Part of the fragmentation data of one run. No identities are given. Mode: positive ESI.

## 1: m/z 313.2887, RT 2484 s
54.9031 47
56.9751 5
81.0721 29
90.9911 100
92.0350 53
95.0700 4
99.0441 6
148.9700 39
149.9780 28
225.1140 54
225.9211 4

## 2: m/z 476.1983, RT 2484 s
80.9771 36
142.0771 100
149.0861 58
149.9281 51
167.0400 52
167.9480 41
202.0540 78
222.9810 66
224.9000 31
225.2380 34
226.1121 40
226.8630 93
228.0050 41
239.1100 63
240.0780 58
241.1600 87
242.1170 54
296.0431 74
297.0950 71
297.9550 61
299.2371 56
299.9751 56
300.9580 58
301.7520 52
302.0691 62
355.9821 33
372.1000 92
372.4130 55

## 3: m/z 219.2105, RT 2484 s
54.9630 4
76.9551 16
77.9820 16
79.0341 4
93.0671 4
95.0751 100
96.0710 95
105.0270 19
106.0540 13
107.0260 5
109.1500 4
121.0881 7
122.0130 5
136.0110 4
140.9940 27
141.9080 42
158.8320 5
159.9040 4
164.0640 5
164.7970 4
174.0740 5
177.9710 19
202.1241 5
202.9850 3
203.9931 3
205.0190 8

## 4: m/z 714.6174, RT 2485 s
134.9940 10
146.8510 9
259.1670 6
369.3361 100
371.8491 6
383.7790 36
398.7581 14
399.7101 6
425.8730 33
440.8810 9
441.2880 9
467.7561 48
468.1460 8
483.0331 16
509.9240 29
514.8340 8
536.6360 6
542.0671 13
549.1360 10
551.4710 30
563.0891 8
563.9241 20
565.7991 7
573.6170 11
577.8361 33
578.2110 11
605.0030 30
678.6240 8

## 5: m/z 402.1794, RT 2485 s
72.9911 12
91.0370 9
99.0970 100
100.0640 30
128.9990 7
149.0870 12
150.0441 9
157.0530 4
166.9550 11
168.1610 6
171.0910 14
185.1690 5
221.1651 31
222.1130 39
224.9671 42
225.9881 62
226.9990 5
228.0490 9
239.0450 31
240.0661 48
294.9880 9
295.3160 6
296.1210 54
299.0370 7
300.0991 25
312.9880 7
314.1021 13
385.2391 4

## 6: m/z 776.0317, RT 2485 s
358.8711 18
385.7130 19
386.8380 38
401.3300 11
401.8070 25
402.7440 14
426.8180 11
427.8360 19
428.7610 38
443.6690 11
444.0200 14
469.5670 10
470.9080 50
485.8151 50
497.7231 10
511.8911 14
512.9041 100
517.0140 48
518.0880 16
527.8881 17
529.0520 11
544.8751 39
566.9161 22
580.8660 48
581.3150 15
594.0650 18
608.0270 37
717.9960 49

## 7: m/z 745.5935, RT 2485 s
184.0020 100
185.0740 17
499.0500 7
540.7930 4
604.5710 16
621.4910 10
622.9081 3

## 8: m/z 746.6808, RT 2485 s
75.0850 23
76.0290 8
119.0711 3
145.1550 3
146.8910 5
177.2090 5
183.7770 6
184.0900 100
184.9300 9
185.9670 7
205.0500 4
364.2321 4
369.2550 8
373.0901 3
385.3941 18
429.1340 5
449.2420 4
483.3291 4
607.5530 4
608.9160 5
624.4750 9

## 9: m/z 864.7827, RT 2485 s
81.0960 20
95.0450 29
95.9090 12
109.0810 14
165.0750 13
166.0900 13
184.0460 100
262.2891 11
267.2580 13
283.9980 12
287.2010 14
359.0810 11
384.3830 12
444.9040 12
563.3730 16
563.8490 12
564.4840 54
565.6120 43
566.4351 26
566.7910 17
567.3950 16
577.4421 45
579.7660 15
591.5721 34
595.1370 18
603.5441 13
604.5190 47
808.5010 16

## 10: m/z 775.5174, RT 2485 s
86.1230 7
102.1391 100
103.0971 16
146.9200 15
184.0491 36
184.8560 4
185.1600 3
240.1511 3
314.3661 30
315.3321 50
315.8370 3
369.2591 6
426.8441 4
510.8210 6
570.5701 11
592.5391 16
651.6100 5
716.5740 7
775.5280 15

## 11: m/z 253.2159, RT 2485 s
55.0050 13
56.9450 71
67.0390 20
69.0391 29
70.9890 16
80.9860 27
85.0400 16
89.0520 15
95.0080 30
97.0581 22
99.0060 100
107.0730 11
109.0751 33
123.0640 43
125.0750 9
135.0190 13
141.0640 48
149.0600 14
151.1090 11
155.1591 10
179.1670 21
183.0181 12
193.1530 21
194.9860 14
197.1040 87
217.1220 10
225.2070 16
235.0670 30

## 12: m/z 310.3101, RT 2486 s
55.0151 6
57.0110 36
59.0420 95
59.9930 8
69.0110 15
71.0490 14
80.9670 23
82.9801 11
85.0890 7
87.0150 5
97.0940 17
101.0280 100
111.0770 18
117.1091 5
131.0200 6
149.0990 9
161.9770 5
163.0021 5
169.9890 5
209.0410 7
225.1710 7
233.1670 6
249.9811 9
265.1721 18
268.1801 8
286.8690 5
292.2421 8
293.2070 11

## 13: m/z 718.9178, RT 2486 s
183.9901 100
369.3831 25
370.3060 59
371.4270 20
386.4711 23
386.9140 24
387.8810 30
401.7210 30
428.7090 53
429.7921 51
443.7021 19
444.7770 23
471.8750 52
486.7650 42
512.9390 24
513.7550 34
514.1060 32
516.8531 17
517.9531 34
524.8181 47
539.7610 23
545.8751 25
567.0180 20
567.9590 18
581.9440 43
595.0350 17
608.9510 48
658.9030 18

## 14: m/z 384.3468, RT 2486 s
57.0530 7
58.9660 18
71.0441 6
81.0880 6
88.1080 5
97.0970 6
102.0640 4
111.1200 4
117.0141 5
175.1611 3
184.0531 4
202.0970 8
213.0650 4
326.9241 4
328.0170 18
338.2560 13
356.2101 4
356.7591 100
366.3010 5

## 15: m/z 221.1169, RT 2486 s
57.0140 6
73.0011 100
74.0061 53
75.0030 6
82.0060 3
86.9191 8
88.1190 7
91.0551 100
92.0590 60
95.0100 7
96.0500 6
109.0780 4
137.1370 4
147.9441 4
162.0680 8
166.0220 6
176.1230 4
180.1610 11
194.1970 3
204.1351 5
207.9710 3

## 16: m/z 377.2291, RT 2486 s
57.0141 4
70.9340 7
84.9891 7
102.1000 39
104.9541 5
109.0790 4
135.1450 11
148.9650 7
149.9080 5
151.1040 5
185.0701 13
202.1691 4
210.9731 5
215.8030 3
220.9130 3
225.0610 3
255.2471 5
257.9700 4
272.2821 3
300.0460 4
318.1400 10
332.0461 5
335.2811 14
335.7650 3
336.1710 100
350.1450 3
360.1690 10
361.1940 4

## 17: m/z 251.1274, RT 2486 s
57.0210 11
59.0150 100
95.0170 18
98.9471 26
105.1400 3
107.1100 4
120.0310 8
120.9700 4
148.9780 22
153.0370 10
163.0540 5
177.1560 3
191.0781 6
193.0900 3
195.0160 3
209.1880 3
233.0950 14

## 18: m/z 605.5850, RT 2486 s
67.0090 4
68.9990 8
70.9690 10
81.0860 9
85.0321 8
95.1200 16
97.0060 10
109.0890 13
111.1100 8
121.0300 9
134.9050 3
136.1031 5
149.0490 5
154.0940 3
178.9800 6
225.1801 7
243.1840 3
264.2641 15
265.2420 15
267.2640 6
272.2310 4
282.2700 3
299.3610 79
346.3021 71
430.7900 4
521.8331 6
570.5491 65
605.5911 100

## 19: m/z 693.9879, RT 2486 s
109.0840 9
135.0220 10
147.1500 10
148.0571 11
161.1070 11
162.0800 8
163.1051 7
355.9720 7
356.6970 7
370.4140 80
371.4090 100
372.3730 25
383.6650 9
384.7061 12
398.7820 7
425.8530 21
426.8650 7
440.7550 22
441.7540 10
467.8300 31
482.8070 9
509.9190 50
510.8000 9
523.8290 8
524.8561 35
552.0491 73
583.9240 25
633.8980 19

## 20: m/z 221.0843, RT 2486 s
56.9470 6
58.9680 3
73.0630 21
74.9520 8
91.1021 18
93.1020 14
95.0480 5
109.0981 4
121.0410 3
148.9821 100
166.9451 5
177.0170 5
209.0020 9
211.0990 3

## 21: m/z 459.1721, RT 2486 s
72.9680 27
91.0650 30
94.9741 9
119.1240 17
123.1010 9
149.0311 57
149.9290 31
159.0300 65
167.0500 74
168.0241 23
202.0751 8
221.1030 40
222.1660 45
225.0401 85
226.0200 69
227.0800 21
228.0311 25
239.1700 51
239.9951 100
280.9561 14
281.9470 8
295.0760 18
296.2270 23
299.0970 41
300.0870 86
355.0821 15
370.3170 8
383.3210 72

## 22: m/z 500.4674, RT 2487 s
55.9921 5
58.9641 5
73.9721 100
102.0980 10
203.1810 11

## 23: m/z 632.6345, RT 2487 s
109.0960 3
252.2410 11
264.1811 100
265.2641 3
354.7520 11
383.1060 8
396.7711 4
398.7800 4
424.8570 16
438.8530 4
439.9260 3
466.9450 10
482.0360 8
508.9890 13
523.9210 6
550.9000 17
614.7870 7

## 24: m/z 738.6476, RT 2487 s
81.0230 4
123.1021 3
183.9731 100
185.0090 13
186.1270 4
313.3030 9
362.1880 4
439.8331 3
467.5061 6
469.4290 3
523.3431 6
551.6371 4
599.5080 26
609.4901 4
617.7261 7
705.4740 3
722.7130 7

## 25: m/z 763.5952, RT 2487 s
85.9741 4
184.1210 100
185.0680 30
186.0340 25
186.9320 3
286.3140 3
695.6600 5

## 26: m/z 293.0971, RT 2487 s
56.9540 9
59.0340 11
68.9840 4
71.1031 9
80.9581 6
83.0431 4
85.0730 5
95.1180 6
101.0650 100
111.0670 6
121.1500 6
123.0310 96
131.0240 6
134.9571 5
149.0330 26
161.0941 5
162.8831 4
172.9981 3
181.1121 6
193.0870 6
197.1651 10
205.0440 4
209.1010 15
217.0630 5
222.9371 5
236.9500 9
247.1981 5
251.0500 6

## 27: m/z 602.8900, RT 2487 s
67.0961 12
69.0520 13
95.0450 26
123.1010 18
149.1590 10
356.7890 43
371.7420 21
384.9990 27
399.7231 51
400.2250 11
412.9710 100
426.7960 26
427.7621 92
428.4271 13
441.5280 10
441.9450 24
454.7960 100
469.1610 12
469.8141 80
483.7530 21
484.0840 10
496.7320 66
497.1380 44
511.0120 10
511.8850 55
525.9041 30
538.9470 46
585.1310 10

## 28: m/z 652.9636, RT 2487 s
356.8770 5
357.8820 10
372.6940 5
384.9600 9
385.6701 23
386.0961 8
400.9180 16
401.8591 9
426.2371 7
426.9020 9
427.8120 41
441.6871 7
442.6660 18
468.9991 10
469.8800 75
483.7900 6
484.8510 23
486.1041 7
510.7560 5
511.8620 67
512.5201 9
525.9670 6
527.0000 45
553.7031 6
554.0701 100
558.9070 6
581.3591 11
586.0140 23

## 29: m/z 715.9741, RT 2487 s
121.0340 14
355.7271 24
369.3300 20
369.7480 10
382.8671 10
383.8040 92
398.8030 42
399.7640 23
424.8210 26
425.8470 76
440.9800 17
466.8730 10
467.8321 65
482.8411 33
492.8361 13
493.7550 9
494.8591 10
509.9091 100
513.7030 32
514.1350 19
542.0060 36
562.7200 11
563.0330 11
563.7790 19
577.9830 58
590.9360 27
605.0520 50
696.9291 9

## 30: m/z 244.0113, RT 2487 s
54.9621 100
56.9700 4
72.8771 31
80.9670 4
95.0510 4
109.1220 5
112.0000 5
114.0641 4
130.9441 3
131.9880 3
133.9910 3
146.0181 4
148.0450 5
149.0490 4
158.1450 3
159.9010 19
162.0310 7
188.1320 13
198.2231 4
216.0600 9
226.0840 5

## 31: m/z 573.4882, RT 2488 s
67.0371 51
68.9970 33
71.0421 44
79.0351 18
81.0630 94
83.0110 50
91.0550 18
93.0180 45
95.0631 100
97.1000 29
107.0450 22
111.1110 22
121.1351 57
123.1150 41
133.1550 16
135.1420 35
137.1460 15
147.0320 12
149.0170 22
163.1120 25
175.0690 16
237.1510 24
243.1610 18
263.1871 20
285.2340 25
311.3040 13
313.3141 73
317.1870 14

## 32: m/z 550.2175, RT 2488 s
221.0920 4
222.0660 8
223.0810 7
225.0190 5
226.0880 5
227.0020 4
239.1510 10
240.0740 9
241.0610 8
242.0550 4
298.1651 4
298.9110 4
299.9881 4
301.1271 3
371.1280 3
372.1221 5
383.8540 5
384.7250 100
426.8050 72
468.8890 47
510.9101 13

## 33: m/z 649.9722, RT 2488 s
357.0211 10
369.8961 10
373.9021 10
382.1060 19
382.9690 9
396.8540 17
397.6741 8
399.4690 8
399.8320 12
424.0630 21
425.8390 12
453.8800 8
456.7670 8
465.7171 40
466.2050 10
480.8210 27
481.2170 9
484.2210 8
497.8020 9
507.8811 30
508.1970 16
522.8461 38
549.9821 100
550.3701 8
550.6710 9
581.9400 34
586.0190 9
631.8040 17

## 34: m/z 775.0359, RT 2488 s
102.1060 100
314.3370 18
315.2740 26
355.9491 12
382.7700 9
383.7201 35
398.6910 12
399.7780 10
425.8590 42
440.8860 26
466.8620 15
467.8260 53
482.9020 29
483.8071 9
508.9360 9
509.9171 89
513.8461 43
526.0490 18
540.7410 9
541.9490 39
551.8420 10
552.1880 9
563.9220 16
577.8220 36
578.2990 12
590.9501 24
604.9631 35
714.9291 47

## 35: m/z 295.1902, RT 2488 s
57.0230 8
73.0691 25
91.1090 25
225.1071 100
226.9651 19

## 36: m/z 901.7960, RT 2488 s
79.0430 14
81.0381 47
83.0950 21
93.1010 21
95.1160 51
97.0600 18
119.0810 20
148.9730 14
150.0520 16
151.1030 20
340.4040 17
341.2731 26
576.4210 14
577.5150 27
578.5820 22
579.5540 20
597.6520 14
600.5250 46
601.5010 33
602.1851 17
602.5731 100
603.4930 98
604.4691 92
604.8150 19
605.5090 52
606.5350 19
621.3640 15
645.5030 16

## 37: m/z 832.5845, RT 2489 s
70.9480 3
86.0850 15
124.9670 3
146.9391 22
184.0960 93
221.0210 3
298.9500 10
341.3930 5
355.0060 18
359.0000 6
561.4740 4
627.5350 8
648.9730 3
649.5050 100
773.6580 30

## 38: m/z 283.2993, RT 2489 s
55.0050 11
56.9901 6
69.0631 4
83.0401 4
142.0670 100

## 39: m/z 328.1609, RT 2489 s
57.0160 11
71.0090 3
72.9930 10
83.0400 5
85.0570 3
91.0111 5
99.0260 17
153.0601 6
153.9800 4
174.9591 3
221.0810 64
224.9901 26
226.9680 7
232.9370 3
234.0900 8
239.0520 100
310.1300 4

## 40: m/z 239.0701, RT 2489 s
57.0091 26
59.0680 5
67.0281 3
71.0730 4
72.9741 24
81.0461 8
82.9850 4
84.9590 5
89.1021 17
91.0760 35
93.0351 5
94.9921 10
97.1111 5
99.1320 4
105.0010 15
109.0880 7
119.0411 6
133.0161 9
136.9841 6
149.0381 3
151.0691 4
163.0340 3
165.1470 7
183.1170 3
193.1940 4
197.0580 7
221.1420 57
239.0740 100

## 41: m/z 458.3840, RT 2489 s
56.9830 11
58.9451 7
68.9080 6
71.1040 7
74.0600 13
88.0670 31
102.0220 11
118.9770 6
120.9651 6
127.0380 100
135.0791 8
139.1161 18
153.1851 13
181.1790 31
199.0490 49
203.1190 54
216.9350 8
234.1361 8
265.7300 10
284.1380 11
315.2141 14
355.9530 10
357.7420 13
378.2060 9
387.2110 6
398.1220 6
398.8330 10
413.2310 10

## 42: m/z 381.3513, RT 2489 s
54.9391 18
57.0420 24
67.0550 17
69.0730 44
71.0091 14
81.0321 40
83.0650 46
95.0200 46
97.0950 31
109.0850 31
111.0620 19
121.1210 27
123.1430 25
125.0421 9
135.1250 21
137.1420 10
143.0521 7
147.0171 9
149.1120 11
151.1440 12
163.2101 11
175.0710 11
212.9160 7
215.2290 9
265.1991 21
307.2111 7
353.6770 15
381.3550 100

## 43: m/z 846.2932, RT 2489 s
81.0650 15
83.1001 12
85.0940 14
95.0431 19
109.0261 12
121.0281 13
123.1120 10
124.9190 7
149.1250 7
183.9091 8
220.9290 15
224.9850 19
239.0701 44
243.3001 7
295.0100 11
299.1140 26
313.0220 13
313.3460 19
368.9930 8
523.4510 27
547.4930 34
549.5200 88
551.5521 53
573.5610 100
575.5420 74
577.1840 8
577.4930 11
601.6280 29

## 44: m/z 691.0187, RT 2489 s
81.0100 5
95.0310 8
97.0850 4
109.0670 8
111.0270 4
121.0850 3
123.1620 6
135.1560 12
136.1731 5
147.0461 11
147.9991 5
149.1270 8
161.0921 11
162.1181 4
175.0290 10
189.0961 5
215.2120 5
217.1630 4
233.0670 3
243.3050 6
244.1620 5
248.1970 4
257.1860 3
259.2170 3
369.3870 76
370.0201 5
370.4410 100
549.9760 9

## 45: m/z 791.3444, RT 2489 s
71.0440 6
86.0910 4
102.0630 4
104.0901 4
125.0330 4
139.0380 5
184.0290 100
186.0970 5
296.2870 4
309.3670 4
314.7970 5
315.2831 27
315.8931 5
450.3690 3
469.8560 6
519.5291 12
521.3450 11
563.0140 4
603.6570 3
651.6821 11
732.6271 4
733.4761 6
739.0500 3
774.5350 6
775.2411 12

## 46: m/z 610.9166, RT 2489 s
90.9900 10
221.2330 17
221.8991 15
223.0580 10
239.0190 27
240.1890 11
282.1161 8
284.8510 9
285.2300 12
285.9150 21
298.8160 10
299.1740 32
300.0851 21
345.7810 10
355.0470 78
356.0610 100
356.7650 13
372.0990 9
372.8671 8
385.0751 13
415.9490 15
425.8331 11
426.9100 13
480.9191 9
504.8970 8
510.9900 19
515.1750 15
543.0190 20

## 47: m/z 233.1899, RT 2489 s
54.9160 23
57.0311 100
58.9190 27
68.9900 36
81.0581 24
93.0170 31
95.0770 40
97.1320 11
105.0130 25
107.1300 39
109.0211 23
110.9751 13
121.0291 57
122.9371 17
130.9320 15
135.1670 34
145.1370 17
146.9590 12
149.1280 47
161.1090 13
162.9671 31
175.0440 12
177.0021 54
187.1590 17
190.8980 18
191.2420 14
205.2100 32
215.1260 20

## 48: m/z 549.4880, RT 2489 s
67.0580 5
68.9690 8
71.0950 9
78.9830 1
80.9520 13
83.0450 7
95.0530 19
97.0620 7
107.0501 1
109.0470 9
115.1490 1
121.0140 8
123.1370 5
135.1451 6
136.9790 3
139.1801 2
149.1390 3
163.0090 1
191.1701 1
211.2450 2
219.1420 3
237.2480 7
239.2770 6
251.2841 2
265.2170 4
313.3620 3
513.4001 1
549.4811 100

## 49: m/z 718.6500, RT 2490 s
81.0980 8
86.1070 14
184.0811 100
359.7570 12
372.7990 9
385.6741 14
386.6640 16
386.9960 12
401.6800 18
428.4611 11
429.1900 14
429.9501 42
444.7660 16
468.9531 9
470.7690 17
471.8741 18
485.7440 11
486.9530 13
512.8710 9
513.8340 38
517.7310 11
528.8051 9
545.7560 13
577.5521 16
580.9440 9
581.9580 31
609.0651 21
658.9600 14

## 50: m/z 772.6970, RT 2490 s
83.1170 4
86.0941 4
100.1301 34
184.1821 100
328.2230 3
381.8880 6
397.3160 4
422.7550 3
438.6530 3
465.9091 4
492.7610 4
507.8940 13
511.9521 3
512.6860 6
540.0021 7
576.0721 5
589.1091 3
603.0140 8
712.9080 10

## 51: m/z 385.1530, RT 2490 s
73.0061 28
74.0550 8
148.9121 27
167.1270 32
169.0890 10
221.1420 22
221.9960 11
223.0940 38
225.0280 63
226.0390 30
227.0520 100
227.9360 7
228.9920 13
239.0510 43
240.2250 8
241.0680 45
246.0770 11
280.9550 9
296.1330 9
297.0490 22
298.1741 18
299.0210 25
299.9211 7
300.3351 9
300.9850 23
345.1100 8
359.1490 12
369.0301 8

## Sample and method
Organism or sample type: Homo sapiens
Acquired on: Orbitrap Eclipse
Study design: Lipidomics of NIST SRM 1950 reference plasma was used to test a capillary LC/nanoelectrospray method on an Orbitrap Tribrid instrument. MS/MS acquisition in the Orbitrap analyzer was compared with acquisition in the quadrupole linear ion trap (QLT), each in triplicate.
Method: MS/MS in quadrupole linear ion trap
Material: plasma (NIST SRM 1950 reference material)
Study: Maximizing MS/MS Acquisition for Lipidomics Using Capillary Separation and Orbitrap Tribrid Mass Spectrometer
